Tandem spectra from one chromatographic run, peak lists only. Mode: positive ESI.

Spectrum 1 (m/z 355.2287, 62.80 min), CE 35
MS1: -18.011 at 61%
339.2762 (100), 338.3518 (13), 321.3329 (8)

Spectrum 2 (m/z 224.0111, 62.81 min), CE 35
182.9508 (100), 207.1015 (27), 208.0064 (18), 200.9109 (11), 153.0354 (5), 152.0941 (4)

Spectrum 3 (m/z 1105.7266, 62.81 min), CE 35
1021.9385 (100), 1086.2228 (78), 1075.2394 (48), 1041.5830 (19), 804.2678 (12)

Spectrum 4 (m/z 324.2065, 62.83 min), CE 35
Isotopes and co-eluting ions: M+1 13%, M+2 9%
268.1767 (100)

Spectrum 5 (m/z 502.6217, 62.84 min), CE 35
484.7116 (100), 493.7488 (99), 455.9041 (92), 496.0936 (56), 466.6815 (55), 457.3075 (43), 379.2096 (42), 458.1658 (41), 438.0800 (41), 464.2078 (39), 458.9650 (36), 280.1758 (32), 373.6995 (32), 231.2140 (29), 411.1206 (28), 386.1719 (27), 471.1057 (24), 276.1910 (24), 439.0815 (21), 260.2716 (21), 440.3932 (20), 328.2272 (17), 479.4086 (16), 324.6835 (16), 332.3410 (16), 426.1941 (14), 460.4966 (13), 473.2149 (12)

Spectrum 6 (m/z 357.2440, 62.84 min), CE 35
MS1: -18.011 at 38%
339.3925 (100), 321.3226 (14), 315.9238 (9)

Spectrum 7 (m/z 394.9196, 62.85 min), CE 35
377.3471 (100), 376.4464 (23), 359.3877 (5)

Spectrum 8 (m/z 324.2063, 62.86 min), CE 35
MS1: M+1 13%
268.1968 (100)

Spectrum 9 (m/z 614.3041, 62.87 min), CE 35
596.0272 (100), 604.4338 (34), 572.9678 (29), 283.0001 (27), 483.2346 (27), 584.8465 (25), 596.7250 (23), 569.6247 (23), 590.8047 (19), 568.6449 (19), 567.4713 (19), 593.6747 (17), 441.1528 (16), 600.0156 (15), 492.5284 (12), 447.1605 (12), 577.4525 (11), 535.3594 (9), 558.4214 (9), 504.3302 (9), 488.1709 (8), 539.2765 (8), 330.9052 (8), 486.2371 (7), 414.2197 (7), 605.0836 (7), 293.0079 (7), 419.1288 (6)

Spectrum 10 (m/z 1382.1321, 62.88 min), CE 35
1376.7986 (100)

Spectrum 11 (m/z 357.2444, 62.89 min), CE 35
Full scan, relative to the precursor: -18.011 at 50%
339.1621 (100), 321.3392 (11), 315.8184 (4)

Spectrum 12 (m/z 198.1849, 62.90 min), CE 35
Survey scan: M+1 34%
97.0304 (100), 82.9682 (84), 107.0730 (62), 95.0735 (50), 121.0920 (50), 69.0421 (47), 93.0394 (46), 81.0312 (44), 114.0879 (31), 157.0724 (28), 100.0043 (28), 111.0815 (25), 128.1116 (24), 78.9846 (24), 180.1138 (22), 163.1637 (19), 86.1063 (19), 72.0713 (18), 135.1061 (16), 67.0529 (16), 71.0207 (15), 156.1765 (13), 125.0751 (12), 109.0587 (11), 142.1384 (11), 123.9904 (9), 110.0337 (9), 85.0311 (8)

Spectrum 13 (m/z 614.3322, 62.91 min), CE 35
596.2669 (100), 565.0378 (64), 590.9016 (52), 553.3311 (51), 567.7693 (39), 597.0335 (35), 249.2245 (33), 509.9487 (28), 571.3933 (25), 295.3185 (24), 583.5696 (24), 478.1641 (22), 575.7401 (21), 393.0566 (19), 523.4150 (15), 569.9453 (15), 440.3976 (14), 597.9977 (14), 439.1929 (14), 550.4875 (12), 595.0357 (12), 220.9608 (12), 593.2507 (11), 585.7933 (11), 568.4009 (10), 518.9759 (10), 525.3395 (10), 412.0134 (9)

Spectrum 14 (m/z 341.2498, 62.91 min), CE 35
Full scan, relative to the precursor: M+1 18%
325.1843 (100), 307.1917 (4), 314.3821 (4)

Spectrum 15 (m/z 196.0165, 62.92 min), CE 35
137.9398 (100), 154.9925 (76), 177.1591 (16), 139.1749 (13), 178.1834 (10), 172.7878 (7), 133.1206 (5), 167.9824 (4)

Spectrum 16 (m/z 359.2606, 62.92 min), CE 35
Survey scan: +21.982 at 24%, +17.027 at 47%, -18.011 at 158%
341.3105 (100), 323.1612 (22), 317.8540 (8), 315.0305 (6), 251.2061 (6)

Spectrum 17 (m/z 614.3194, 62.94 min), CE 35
595.8146 (100), 591.6673 (96), 568.2648 (79), 578.8492 (55), 572.6078 (45), 586.2737 (45), 524.2339 (43), 567.3080 (40), 553.6999 (33), 595.1083 (27), 418.2995 (27), 584.2775 (27), 605.0659 (25), 317.0315 (23), 597.0090 (22), 419.3130 (20), 269.1364 (18), 404.2726 (17), 529.1117 (16), 441.2852 (15), 583.1236 (14), 281.1815 (13), 576.2428 (13), 463.0229 (13), 534.0396 (13), 569.0123 (12), 525.5790 (11), 271.8907 (10)

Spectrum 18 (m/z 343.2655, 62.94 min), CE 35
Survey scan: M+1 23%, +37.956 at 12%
325.2026 (100)

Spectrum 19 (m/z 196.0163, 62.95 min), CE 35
154.8867 (100), 138.0959 (73), 178.1358 (8), 139.1857 (8), 177.0391 (8), 163.0038 (5), 151.8755 (5), 89.0352 (4)

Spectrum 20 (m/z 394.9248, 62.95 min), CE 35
377.2915 (100), 376.3097 (28)

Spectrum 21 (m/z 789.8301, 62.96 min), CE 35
772.1827 (100), 771.1887 (94), 743.7957 (71), 754.0840 (71), 762.5987 (69), 593.5106 (51), 779.7140 (51), 614.4153 (49), 748.9117 (35), 759.2093 (34), 780.6027 (32), 673.1291 (31), 699.5292 (30), 509.5826 (29), 453.4197 (19), 524.7864 (19), 725.5671 (19), 678.9454 (16), 727.7897 (15)

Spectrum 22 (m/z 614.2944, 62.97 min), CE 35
596.1362 (100), 567.7634 (81), 572.9651 (75), 520.1171 (40), 592.8692 (39), 560.2015 (30), 595.3880 (29), 566.1648 (24), 506.9581 (23), 477.5618 (21), 395.1440 (20), 467.4637 (20), 374.1294 (19), 449.1874 (18), 609.3165 (18), 451.2567 (17), 549.6778 (17), 600.6519 (16), 516.0639 (15), 484.5865 (14), 598.2657 (14), 510.2446 (12), 578.1495 (12), 599.8542 (11), 446.2746 (11), 295.3176 (10), 340.2632 (10), 555.5517 (9)

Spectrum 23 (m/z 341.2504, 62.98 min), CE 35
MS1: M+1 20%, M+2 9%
325.3080 (100), 314.3664 (6)

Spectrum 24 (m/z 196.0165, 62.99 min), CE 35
154.8192 (100), 137.9661 (93), 184.0735 (18), 138.9779 (16), 178.1319 (16), 152.0272 (9), 110.0447 (8), 168.1019 (6), 179.0114 (4), 118.8728 (4)

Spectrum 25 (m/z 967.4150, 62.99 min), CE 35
806.5251 (100), 914.3040 (99), 866.2556 (63), 925.5975 (51), 923.8174 (47), 565.2679 (40), 831.7851 (30), 949.2331 (22), 646.6304 (21), 871.4992 (12), 923.0557 (12), 701.6840 (10), 398.4578 (9), 501.6558 (4), 667.0443 (4)

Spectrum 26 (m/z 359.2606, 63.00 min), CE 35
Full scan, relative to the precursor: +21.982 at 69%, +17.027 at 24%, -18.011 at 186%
341.3341 (100), 323.2083 (16), 202.1965 (6), 318.0661 (5), 312.2632 (5), 251.2151 (5)

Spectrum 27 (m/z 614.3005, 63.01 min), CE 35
595.5942 (100), 596.3357 (81), 487.3655 (47), 606.4153 (44), 599.8884 (43), 492.3687 (35), 597.4332 (33), 572.7692 (31), 578.0191 (29), 599.2117 (26), 555.3134 (25), 518.3877 (23), 570.5951 (22), 541.4401 (21), 281.0373 (21), 417.3375 (19), 587.3828 (19), 267.7262 (18), 365.2957 (18), 568.7523 (17), 579.0264 (15), 275.0689 (15), 590.8116 (14), 286.9308 (14), 507.4305 (14), 269.0918 (13), 524.4335 (13), 381.1411 (10)

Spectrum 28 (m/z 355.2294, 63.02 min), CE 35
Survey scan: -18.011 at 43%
337.3061 (100), 313.9877 (26), 327.3779 (6), 319.2900 (5)

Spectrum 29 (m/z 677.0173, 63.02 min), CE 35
658.7314 (100), 654.3732 (88), 663.0229 (80), 668.6879 (45), 291.3318 (28), 659.5753 (24), 635.7318 (23), 367.3431 (18), 537.5272 (17), 632.4610 (16), 420.0480 (16), 623.1177 (15), 657.0479 (12), 382.2886 (8), 559.7608 (7), 455.1057 (7), 617.1995 (7), 630.9686 (7), 449.2686 (4)

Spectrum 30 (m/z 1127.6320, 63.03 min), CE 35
1082.2297 (100), 995.8479 (43), 1104.6995 (40), 1124.7306 (37), 1091.6318 (28), 639.3302 (21), 1098.4509 (14)

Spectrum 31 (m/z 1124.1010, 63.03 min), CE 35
880.2573 (100), 1106.2245 (82), 680.4423 (78), 1069.7324 (71), 1003.7085 (62), 1105.5444 (59), 991.5356 (33), 1068.9114 (27), 940.0388 (26), 880.9851 (16), 658.0521 (9)

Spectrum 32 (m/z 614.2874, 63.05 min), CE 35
595.7437 (100), 591.5618 (66), 578.2352 (49), 568.0841 (45), 480.9382 (38), 356.9464 (36), 523.7478 (34), 381.2876 (33), 330.3239 (29), 594.2784 (28), 223.1368 (26), 446.1077 (22), 287.0887 (20), 570.3849 (20), 579.3574 (18), 469.8740 (18), 454.2336 (17), 553.6248 (16), 571.1819 (15), 589.7772 (15), 596.3757 (15), 498.6789 (15), 195.0745 (15), 415.3106 (15), 509.5953 (10), 573.5807 (8), 526.4651 (7), 555.6823 (7)

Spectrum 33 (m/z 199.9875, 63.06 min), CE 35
158.8605 (100)

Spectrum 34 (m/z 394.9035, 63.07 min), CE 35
377.3840 (100), 375.7026 (8), 337.4011 (8), 369.0617 (7), 358.8055 (5), 253.1515 (5), 353.1926 (5), 354.0502 (4), 335.3830 (4), 223.0544 (4)

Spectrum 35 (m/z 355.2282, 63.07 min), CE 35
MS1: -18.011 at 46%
337.3030 (100), 313.8661 (28), 331.7319 (6), 319.2837 (5), 266.9977 (5)

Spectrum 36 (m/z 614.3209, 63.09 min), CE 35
596.3751 (100), 595.5268 (67), 577.8055 (38), 584.6537 (35), 603.4120 (31), 382.0380 (28), 568.3628 (28), 510.4268 (25), 593.0128 (25), 329.3657 (25), 450.2740 (23), 430.5287 (22), 572.5589 (21), 582.5579 (20), 574.5092 (20), 537.4737 (19), 571.0118 (19), 557.2762 (18), 472.3475 (16), 441.2714 (16), 418.0043 (15), 384.6674 (15), 442.1899 (13), 464.2797 (13), 576.3630 (13), 412.3348 (11), 465.3734 (11), 297.1945 (11)

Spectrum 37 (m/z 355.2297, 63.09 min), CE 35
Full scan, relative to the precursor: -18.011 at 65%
337.3641 (100), 313.8040 (27), 331.6635 (8), 319.3195 (7), 261.2443 (5), 267.1042 (5)

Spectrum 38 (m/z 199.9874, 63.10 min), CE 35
158.9416 (100)

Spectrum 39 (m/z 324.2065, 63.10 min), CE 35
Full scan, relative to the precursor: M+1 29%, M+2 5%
269.2744 (100), 268.1382 (96), 307.3273 (18), 212.1375 (5)

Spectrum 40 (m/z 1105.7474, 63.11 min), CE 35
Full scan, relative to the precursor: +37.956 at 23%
995.6241 (100), 1016.0607 (62), 1087.9789 (49), 700.6707 (32), 908.2524 (27), 632.6132 (22)

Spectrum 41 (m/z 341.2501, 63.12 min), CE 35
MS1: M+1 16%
323.2754 (100), 135.1213 (5), 247.1963 (4)

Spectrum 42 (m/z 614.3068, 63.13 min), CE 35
572.9443 (100), 555.7214 (94), 595.5377 (79), 567.3940 (59), 572.2783 (51), 549.6646 (44), 533.4681 (42), 454.5328 (41), 597.3200 (39), 521.8175 (38), 323.0984 (37), 426.2318 (34), 526.3365 (28), 543.4764 (26), 470.9975 (24), 554.3007 (24), 500.5353 (22), 270.3026 (20), 502.2269 (20), 481.8375 (20), 469.2706 (19), 503.3536 (18), 311.3214 (16), 578.8927 (16), 373.2101 (14), 345.1719 (13), 583.1413 (13), 561.2991 (9)

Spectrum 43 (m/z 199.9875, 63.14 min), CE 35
158.9513 (100)

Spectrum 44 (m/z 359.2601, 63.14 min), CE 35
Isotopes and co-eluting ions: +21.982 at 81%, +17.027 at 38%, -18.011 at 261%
341.3566 (100), 340.6616 (56), 323.2767 (25), 313.1252 (9), 350.1896 (7), 318.0304 (6), 339.3815 (6), 310.2480 (5), 247.2645 (4)

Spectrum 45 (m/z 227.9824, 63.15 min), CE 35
186.9300 (100), 167.1144 (5), 206.8629 (4), 208.1774 (4)

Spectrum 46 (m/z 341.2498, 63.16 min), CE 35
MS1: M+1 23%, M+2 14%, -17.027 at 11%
323.2359 (100), 120.9734 (4)

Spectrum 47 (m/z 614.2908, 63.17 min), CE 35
595.9988 (100), 596.7795 (34), 577.3377 (15), 553.4485 (13), 597.4855 (13), 600.7280 (11), 585.8717 (11), 253.1284 (11), 534.1857 (10), 568.1338 (10), 559.8228 (9), 309.1262 (8), 265.3160 (6), 557.5460 (6), 570.5515 (5), 428.9807 (5), 441.5043 (5), 331.2415 (4), 495.4607 (4), 548.4063 (4)

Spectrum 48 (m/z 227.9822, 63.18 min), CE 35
186.9771 (100), 210.2203 (11), 207.2358 (5)

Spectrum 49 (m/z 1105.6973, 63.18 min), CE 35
1061.5859 (100), 977.5190 (28)

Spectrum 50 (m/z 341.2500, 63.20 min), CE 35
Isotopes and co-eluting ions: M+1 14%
323.3196 (100), 247.2776 (5)

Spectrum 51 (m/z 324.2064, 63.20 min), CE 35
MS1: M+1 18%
269.2491 (100), 268.1660 (55), 307.1830 (12)

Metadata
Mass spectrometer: LTQ-FT (Thermo Fisher Scientific)
Run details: blank or medium control
Project: LC-MS analysis of parsley
